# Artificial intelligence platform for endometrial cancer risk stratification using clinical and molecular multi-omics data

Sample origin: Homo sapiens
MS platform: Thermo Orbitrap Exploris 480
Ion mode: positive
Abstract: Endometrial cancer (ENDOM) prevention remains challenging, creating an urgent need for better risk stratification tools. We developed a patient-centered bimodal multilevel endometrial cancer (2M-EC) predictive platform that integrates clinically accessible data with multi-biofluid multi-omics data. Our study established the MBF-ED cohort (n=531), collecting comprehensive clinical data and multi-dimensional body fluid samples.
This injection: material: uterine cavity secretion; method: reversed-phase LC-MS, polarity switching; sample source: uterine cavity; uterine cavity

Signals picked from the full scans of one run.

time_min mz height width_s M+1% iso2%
1.15 130.050 1.5e6 23 - -
1.15 236.998 1.2e6 17 - -
1.15 115.087 1.1e6 34 - -
1.15 389.973 1.1e6 24 - -
1.16 147.113 1.0e7 31 - -
1.16 70.013 3.0e6 5 - -
1.16 154.084 1.4e6 11 - -
1.16 236.074 1.1e6 11 - -
1.16 214.092 1.1e6 13 - -
1.16 393.193 1.0e6 4 44 -
1.16 270.063 7.4e5 11 - -
1.18 110.071 1.1e7 6 - -
1.18 84.081 6.7e6 20 6 -
1.18 230.070 1.7e6 11 - -
1.18 133.097 1.6e6 37 - -
1.19 232.103 1.8e6 10 16 17
1.19 119.049 1.3e6 5 - -
1.20 114.066 9.4e6 6 - -
1.20 215.016 1.8e6 20 - -
1.20 248.081 1.3e6 8 - -
1.20 212.999 1.2e6 10 - -
1.20 158.092 9.7e5 51 - -
1.20 95.060 7.6e5 26 - -
1.20 131.090 7.1e5 29 - -
1.21 218.139 5.2e6 8 12 -
1.21 232.154 3.6e6 8 13 -
1.21 147.044 1.6e6 9 - -
1.21 679.104 7.6e5 11 37 -
1.22 169.036 7.7e6 10 - -
1.22 307.585 8.1e5 9 - -
1.23 182.081 1.2e7 10 11 -
1.23 165.055 7.4e6 11 12 -
1.23 136.076 6.0e6 11 10 -
1.23 204.063 4.9e6 11 12 -
1.23 280.049 8.3e5 11 25 -
1.23 83.060 7.5e5 37 - -
1.23 264.072 6.5e5 10 - -
1.23 111.075 6.4e5 38 - -
1.24 613.159 3.0e6 10 28 12
1.24 123.044 2.8e6 9 10 -
1.24 144.032 2.1e6 40 - -
1.24 657.123 1.1e6 9 28 17
1.25 98.975 1.1e7 11 - -
1.25 189.135 8.9e5 49 - -
1.26 307.083 3.0e6 9 - -
1.26 635.141 2.6e6 9 26 15
1.27 110.071 9.3e6 4 - -
1.27 114.066 8.4e6 29 - -
1.27 123.055 7.1e6 12 7 -
1.27 170.092 1.1e6 50 - -
1.27 91.054 1.0e6 16 - -
1.27 324.001 8.9e5 27 - -
1.29 137.046 5.9e6 11 - -
1.29 124.024 4.7e6 14 15 -
1.29 70.013 3.4e6 8 - -
1.29 159.028 3.4e6 9 6 -
1.29 88.023 1.8e6 5 - -
1.29 80.050 1.4e6 59 - -
1.30 95.049 1.3e6 15 - -
1.30 367.991 8.9e5 28 - -
1.31 82.537 3.2e6 20 - -
1.31 226.024 9.7e5 9 - -
1.31 270.059 9.1e5 11 22 16
1.31 90.526 9.0e5 46 - -
1.32 210.050 8.8e6 11 10 -
1.32 188.068 7.1e6 11 10 -
1.32 104.992 3.0e6 7 - -
1.32 248.077 2.0e6 11 16 -
1.32 266.088 1.0e6 11 - -
1.32 652.053 6.4e5 18 - -
1.33 98.975 1.2e7 5 - -
1.33 142.035 1.2e7 68 13 2
1.33 79.018 6.9e6 27 - -
1.33 103.054 4.1e6 12 10 -
1.33 70.013 3.2e6 4 - -
1.33 262.982 2.0e6 33 - -
1.33 149.060 1.6e6 11 - -
1.33 286.036 1.4e6 11 - -
1.33 160.045 1.2e6 47 - -
1.33 131.049 9.6e5 10 - -
1.33 165.051 9.1e5 38 - -
1.33 302.020 8.4e5 25 - -
1.34 184.082 1.3e6 28 - -
1.34 496.340 9.3e5 3 - -
1.36 346.009 1.7e6 138 - -
1.37 426.991 1.0e6 20 16 -
1.37 238.067 7.2e5 29 - -
1.42 104.992 2.5e6 7 - -
1.43 84.081 4.7e6 28 - -
1.43 124.024 4.1e6 18 - -
1.44 86.060 5.1e6 9 - -
1.44 113.035 2.2e6 5 - -
1.44 149.018 1.4e6 9 - -
1.46 70.013 3.2e6 5 - -
1.46 153.041 1.4e6 7 - -
1.46 128.071 1.0e6 9 - -
1.46 392.034 7.3e5 7 - -
1.46 203.023 6.4e5 9 - -
1.48 348.070 8.5e6 7 11 2
1.48 370.052 2.5e6 7 11 -
1.49 155.082 8.2e5 9 - -
1.50 267.059 4.9e6 5 10 -
1.50 343.045 8.9e5 5 - -
1.50 254.045 6.6e5 35 - -
1.51 113.035 6.5e6 5 5 -
1.51 262.165 1.2e6 5 17 -
1.51 327.067 1.0e6 5 27 15
1.53 70.013 3.4e6 17 - -
1.53 229.155 3.4e6 5 13 -
1.53 179.040 8.3e5 117 - -
1.54 104.992 2.1e6 15 - -
1.55 184.045 8.7e5 46 - -
1.57 664.116 8.9e6 3 23 5
1.57 241.155 7.0e6 3 11 -
1.57 221.092 3.7e6 3 10 -
1.57 414.234 3.3e6 3 - -
1.57 162.058 2.6e6 3 - -
1.57 176.037 2.2e6 3 - -
1.57 542.068 2.0e6 3 20 -
1.57 332.562 1.9e6 3 - -
1.57 480.256 1.8e6 3 22 -
1.57 524.057 1.6e6 3 - -
1.57 686.097 1.4e6 3 - -
1.57 247.129 1.4e6 3 - -
1.57 428.036 1.4e6 4 - -
1.57 189.123 1.2e6 3 - -
1.57 166.072 1.2e6 3 - -
1.57 612.072 1.1e6 3 - -
1.57 564.051 1.0e6 3 - -
1.57 258.483 9.2e5 3 - -
1.57 477.251 8.8e5 3 - -
1.57 342.182 8.6e5 3 - -
1.57 89.060 7.7e5 5 - -
1.57 496.339 6.9e5 5 - -
1.57 233.150 6.7e5 2 - -
1.57 611.089 6.6e5 3 - -
1.59 173.078 9.0e6 3 7 13
1.59 307.044 6.2e6 3 10 6
1.59 559.150 6.0e6 3 26 -
1.59 132.138 5.0e6 3 9 -
1.59 203.081 3.7e6 3 13 -
1.59 269.088 2.9e6 3 - -
1.59 119.019 2.2e6 7 - -
1.59 118.123 2.2e6 3 - -
1.59 153.066 2.2e6 3 - -
1.59 387.220 1.5e6 3 49 -
1.59 138.091 1.5e6 3 - -
1.59 357.213 1.5e6 3 20 -
1.59 203.139 1.2e6 4 - -
1.59 102.091 1.2e6 4 - -
1.59 151.096 8.7e5 3 - -
1.59 146.154 8.6e5 3 - -
1.59 279.101 8.5e5 3 - -
1.59 313.052 8.1e5 3 - -
1.59 326.255 8.1e5 3 - -
1.59 259.075 7.7e5 3 - -
1.59 138.043 6.8e5 4 - -
1.59 243.074 6.8e5 3 - -
1.59 281.114 6.7e5 4 - -
1.61 113.964 9.6e5 41 - -
1.61 316.136 8.7e5 5 - -
1.61 389.132 7.9e5 4 - -
1.61 88.076 7.7e5 5 - -
1.61 574.161 6.8e5 3 - -
1.62 152.057 9.7e6 4 4 -
1.62 306.081 8.9e6 5 - -
1.62 217.105 3.5e6 7 11 -
1.62 284.099 3.4e6 4 13 -
1.62 367.150 2.3e6 4 18 -
1.62 294.155 1.3e6 5 - -
1.62 219.170 1.3e6 5 - -
1.62 195.123 8.5e5 9 - -
1.63 94.065 6.3e6 4 8 -
1.63 322.055 1.9e6 5 11 -
1.63 385.128 1.9e6 3 17 -
1.64 307.060 1.4e6 5 22 -
1.64 164.071 6.6e5 5 - -
1.65 231.074 1.2e7 5 11 4
1.65 136.076 3.8e6 5 10 -
1.65 146.060 3.1e6 5 8 -
1.65 174.055 3.0e6 4 8 -
1.65 253.056 2.4e6 5 9 -
1.65 291.083 1.3e6 4 26 -
1.65 163.087 1.1e6 5 - -
1.65 118.065 1.1e6 7 - -
1.65 150.055 1.1e6 4 - -
1.65 214.047 8.6e5 5 - -
1.65 161.018 8.2e5 8 - -
1.66 88.023 1.4e6 7 - -
1.67 116.986 4.1e6 37 - -
1.67 124.024 3.0e6 7 - -
1.67 364.055 8.3e5 9 - -
1.67 163.063 8.2e5 46 - -
1.69 131.049 3.2e6 3 13 -
1.69 233.100 2.2e6 7 - -
1.70 264.055 1.1e7 7 13 2
1.70 369.112 7.6e6 5 17 -
1.70 248.077 5.5e6 7 16 14
1.70 149.060 5.1e6 5 11 -
1.70 95.049 2.6e6 6 8 -
